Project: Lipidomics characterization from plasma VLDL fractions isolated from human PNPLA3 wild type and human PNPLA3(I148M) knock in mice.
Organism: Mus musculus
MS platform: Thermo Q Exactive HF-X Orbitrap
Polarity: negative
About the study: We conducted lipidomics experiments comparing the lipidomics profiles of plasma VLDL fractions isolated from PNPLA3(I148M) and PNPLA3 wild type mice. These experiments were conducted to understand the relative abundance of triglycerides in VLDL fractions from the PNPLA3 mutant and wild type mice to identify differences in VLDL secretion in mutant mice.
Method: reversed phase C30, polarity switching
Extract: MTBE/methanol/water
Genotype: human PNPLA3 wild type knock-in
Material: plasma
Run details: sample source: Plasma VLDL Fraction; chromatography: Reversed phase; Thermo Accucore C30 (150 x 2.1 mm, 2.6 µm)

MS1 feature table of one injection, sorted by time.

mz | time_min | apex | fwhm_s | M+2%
384.9487 | 19.98 | 1.5e5 | 87 | -
731.6231 | 19.98 | 1.2e5 | 47 | -
257.1254 | 19.98 | 8.3e4 | 25 | -
521.9147 | 19.98 | 7.8e4 | 26 | -
566.5607 | 19.98 | 6.9e4 | 39 | -
471.4048 | 19.98 | 6.1e4 | 14 | -
525.4710 | 20.00 | 1.2e5 | 42 | -
538.5295 | 20.00 | 1.1e5 | 62 | -
399.9602 | 20.00 | 9.3e4 | 33 | -
596.5718 | 20.00 | 9.0e4 | 18 | -
508.8930 | 20.00 | 6.7e4 | 12 | -
656.8229 | 20.00 | 5.7e4 | 7 | -
414.1249 | 20.01 | 1.1e5 | 35 | -
737.5818 | 20.01 | 1.0e5 | 9 | -
208.0725 | 20.01 | 6.5e4 | 13 | -
758.9423 | 20.01 | 6.0e4 | 10 | -
854.9619 | 20.01 | 6.0e4 | 3 | -
719.5874 | 20.02 | 8.2e4 | 30 | -
510.8828 | 20.02 | 5.7e4 | 8 | -
301.5253 | 20.04 | 7.8e4 | 29 | -
269.1403 | 20.04 | 7.6e4 | 7 | -
300.9763 | 20.04 | 7.1e4 | 16 | -
652.8293 | 20.04 | 5.7e4 | 8 | -
212.9106 | 20.05 | 2.1e5 | 6 | -
238.0080 | 20.05 | 6.5e4 | 13 | -
249.0233 | 20.07 | 1.4e5 | 19 | -
550.9452 | 20.07 | 9.8e4 | 24 | -
724.6893 | 20.07 | 8.5e4 | 9 | -
439.8891 | 20.07 | 7.9e4 | 13 | -
245.9890 | 20.07 | 7.3e4 | 12 | -
679.6624 | 20.08 | 7.2e4 | 16 | -
514.9211 | 20.08 | 6.6e4 | 10 | -
428.1016 | 20.10 | 8.5e4 | 30 | -
296.9821 | 20.11 | 1.2e5 | 12 | -
654.8257 | 20.11 | 7.6e4 | 27 | -
384.0836 | 20.11 | 7.2e4 | 17 | -
411.3852 | 20.11 | 7.2e4 | 4 | -
239.9028 | 20.11 | 6.4e4 | 8 | -
309.1717 | 20.11 | 5.0e4 | 7 | -
427.1565 | 20.13 | 8.9e4 | 42 | -
375.1642 | 20.13 | 8.2e4 | 11 | -
458.8951 | 20.14 | 9.1e4 | 11 | -
514.8937 | 20.14 | 8.3e4 | 16 | -
315.1426 | 20.14 | 7.6e4 | 20 | -
365.1351 | 20.16 | 7.5e4 | 20 | -
514.4547 | 20.16 | 7.3e4 | 13 | -
497.4402 | 20.16 | 6.6e4 | 9 | -
333.9390 | 20.17 | 6.0e4 | 9 | -
248.8299 | 20.19 | 8.2e4 | 3 | -
228.9053 | 20.19 | 8.1e4 | 10 | -
485.1619 | 20.20 | 6.9e4 | 9 | -
554.8420 | 20.22 | 1.8e5 | 10 | -
286.1161 | 20.22 | 7.4e4 | 11 | -
492.8559 | 20.22 | 6.9e4 | 8 | -
598.5488 | 20.22 | 6.6e4 | 12 | -
538.9265 | 20.23 | 1.2e5 | 56 | -
203.0206 | 20.23 | 6.6e4 | 27 | -
442.8947 | 20.25 | 1.0e5 | 33 | -
399.9602 | 20.25 | 9.5e4 | 23 | -
362.9415 | 20.25 | 8.4e4 | 72 | -
262.1239 | 20.25 | 7.7e4 | 16 | -
469.7814 | 20.26 | 2.4e5 | 10 | -
660.7097 | 20.26 | 2.1e5 | 10 | -
543.7825 | 20.26 | 2.0e5 | 10 | -
465.7871 | 20.26 | 2.0e5 | 10 | -
225.8970 | 20.26 | 2.0e5 | 9 | -
798.6073 | 20.26 | 1.2e5 | 70 | -
581.5539 | 20.26 | 1.2e5 | 72 | -
537.7700 | 20.26 | 1.2e5 | 10 | -
317.9657 | 20.26 | 1.1e5 | 21 | -
736.5864 | 20.26 | 1.1e5 | 13 | -
793.6299 | 20.26 | 9.1e4 | 45 | -
397.3690 | 20.26 | 8.8e4 | 11 | -
743.5958 | 20.26 | 8.7e4 | 8 | -
222.8782 | 20.26 | 7.7e4 | 9 | -
236.1056 | 20.28 | 1.0e5 | 10 | -
253.0892 | 20.28 | 8.8e4 | 7 | -
453.1361 | 20.28 | 6.0e4 | 7 | -
570.5172 | 20.30 | 7.8e4 | 23 | -
372.1271 | 20.32 | 1.0e5 | 28 | -
609.5853 | 20.32 | 9.1e4 | 18 | -
439.8890 | 20.32 | 8.0e4 | 10 | -
276.1037 | 20.32 | 7.8e4 | 6 | -
724.6907 | 20.32 | 7.1e4 | 12 | -
212.9879 | 20.32 | 5.5e4 | 4 | -
248.9494 | 20.33 | 1.9e5 | 10 | -
386.1299 | 20.33 | 9.0e4 | 25 | -
203.0206 | 20.33 | 8.2e4 | 5 | -
500.9067 | 20.33 | 8.2e4 | 21 | -
458.8953 | 20.33 | 7.1e4 | 12 | -
709.6462 | 20.35 | 1.0e5 | 35 | -
426.9848 | 20.35 | 8.3e4 | 11 | -
457.1670 | 20.35 | 8.0e4 | 10 | -
229.9376 | 20.35 | 7.3e4 | 6 | -
756.9457 | 20.36 | 1.1e5 | 11 | -
273.1205 | 20.38 | 1.1e5 | 25 | -
553.5024 | 20.38 | 1.0e5 | 19 | -
204.9402 | 20.38 | 5.6e4 | 12 | -
231.0487 | 20.39 | 1.0e5 | 49 | -
536.9294 | 20.39 | 8.6e4 | 19 | -
238.0077 | 20.39 | 6.2e4 | 8 | -
266.9103 | 20.41 | 7.6e4 | 13 | -
245.9890 | 20.41 | 7.4e4 | 6 | -
285.9676 | 20.41 | 6.9e4 | 4 | -
514.8937 | 20.42 | 9.1e4 | 11 | -
314.1092 | 20.42 | 7.9e4 | 8 | -
362.8761 | 20.44 | 6.8e4 | 8 | -
552.5451 | 20.45 | 1.1e5 | 69 | -
467.9485 | 20.45 | 8.0e4 | 12 | -
713.6213 | 20.45 | 5.9e4 | 7 | -
344.0908 | 20.46 | 8.6e4 | 16 | -
995.8785 | 20.48 | 1.3e5 | 6 | -
586.8382 | 20.48 | 1.1e5 | 21 | -
300.9761 | 20.48 | 1.1e5 | 8 | -
556.8715 | 20.48 | 1.0e5 | 10 | -
346.9973 | 20.48 | 6.9e4 | 9 | -
551.5417 | 20.49 | 2.4e5 | 101 | -
400.1086 | 20.49 | 1.0e5 | 14 | -
752.7210 | 20.49 | 6.2e4 | 5 | -
635.6358 | 20.51 | 1.1e5 | 15 | -
624.6030 | 20.51 | 1.0e5 | 77 | -
249.0232 | 20.51 | 1.0e5 | 11 | -
262.9895 | 20.51 | 8.9e4 | 10 | -
466.9443 | 20.51 | 7.3e4 | 10 | -
239.1293 | 20.51 | 7.0e4 | 11 | -
258.1216 | 20.51 | 5.4e4 | 11 | -
514.4543 | 20.52 | 1.1e5 | 18 | -
568.8925 | 20.52 | 1.0e5 | 23 | -
542.8547 | 20.52 | 9.2e4 | 15 | -
262.0751 | 20.52 | 7.4e4 | 12 | -
737.5841 | 20.52 | 6.8e4 | 6 | -
342.0535 | 20.54 | 9.3e4 | 7 | -
247.0940 | 20.54 | 8.9e4 | 20 | -
253.0892 | 20.54 | 7.3e4 | 7 | -
225.8969 | 20.55 | 9.2e4 | 12 | -
292.0902 | 20.55 | 8.4e4 | 26 | -
596.5714 | 20.57 | 1.1e5 | 22 | -
707.6935 | 20.57 | 7.0e4 | 7 | -
457.1672 | 20.57 | 6.7e4 | 11 | -
212.9106 | 20.58 | 1.1e5 | 19 | -
604.8515 | 20.58 | 1.0e5 | 21 | -
736.5852 | 20.58 | 9.5e4 | 7 | -
257.1256 | 20.58 | 9.4e4 | 12 | -
514.9216 | 20.58 | 8.5e4 | 23 | -
553.5220 | 20.58 | 7.3e4 | 4 | -
317.0822 | 20.58 | 6.6e4 | 5 | -
581.5539 | 20.60 | 8.5e4 | 10 | -
535.9348 | 20.60 | 5.6e4 | 9 | -
371.1687 | 20.61 | 7.3e4 | 11 | -
250.1601 | 20.63 | 8.9e4 | 40 | -
399.1503 | 20.63 | 8.4e4 | 13 | -
598.5489 | 20.63 | 7.8e4 | 10 | -
486.4236 | 20.63 | 7.7e4 | 4 | -
208.0494 | 20.63 | 7.2e4 | 7 | -
301.5254 | 20.63 | 6.9e4 | 27 | -
538.5293 | 20.64 | 1.1e5 | 12 | -
580.5769 | 20.64 | 8.7e4 | 24 | -
536.9295 | 20.64 | 8.5e4 | 11 | -
300.1315 | 20.64 | 6.3e4 | 10 | -
595.5683 | 20.67 | 2.1e5 | 65 | -
264.9345 | 20.69 | 1.1e5 | 54 | -
622.8616 | 20.69 | 1.0e5 | 13 | -
276.1037 | 20.69 | 9.2e4 | 15 | -
743.5956 | 20.70 | 1.6e5 | 6 | -
317.0968 | 20.70 | 1.5e5 | 32 | -
838.9482 | 20.70 | 1.0e5 | 13 | -
294.1794 | 20.70 | 8.8e4 | 50 | -
247.7945 | 20.70 | 8.5e4 | 64 | -
426.9512 | 20.70 | 8.5e4 | 27 | -
756.9457 | 20.70 | 7.7e4 | 10 | -
482.4670 | 20.72 | 8.1e4 | 19 | -
538.9263 | 20.72 | 7.2e4 | 13 | -
598.5494 | 20.73 | 8.5e4 | 3 | -
439.8893 | 20.73 | 8.0e4 | 24 | -
224.9381 | 20.75 | 1.6e5 | 38 | -
522.9115 | 20.75 | 1.1e5 | 12 | -
208.0726 | 20.75 | 9.7e4 | 12 | -
731.6226 | 20.75 | 8.7e4 | 10 | -
371.1686 | 20.75 | 8.1e4 | 8 | -
249.0231 | 20.76 | 1.3e5 | 10 | -
342.0533 | 20.76 | 9.2e4 | 29 | -
227.1151 | 20.76 | 9.1e4 | 4 | -
266.9105 | 20.76 | 8.4e4 | 3 | -
362.8761 | 20.76 | 7.4e4 | 11 | -
315.1424 | 20.79 | 9.7e4 | 6 | -
300.9761 | 20.79 | 8.8e4 | 12 | -
594.5917 | 20.79 | 7.7e4 | 34 | -
203.0206 | 20.79 | 7.0e4 | 22 | -
262.0750 | 20.79 | 6.8e4 | 5 | -
484.9551 | 20.80 | 1.8e5 | 48 | -
626.5808 | 20.80 | 9.2e4 | 17 | -
262.1237 | 20.80 | 8.3e4 | 5 | -
421.9427 | 20.80 | 5.7e4 | 9 | -
486.9524 | 20.82 | 1.3e5 | 12 | -
542.8555 | 20.82 | 1.1e5 | 10 | -
346.9973 | 20.82 | 1.1e5 | 16 | -
494.8529 | 20.82 | 9.5e4 | 28 | -
585.5346 | 20.83 | 1.2e5 | 16 | -
236.1056 | 20.83 | 1.1e5 | 58 | -
262.9897 | 20.83 | 9.7e4 | 9 | -
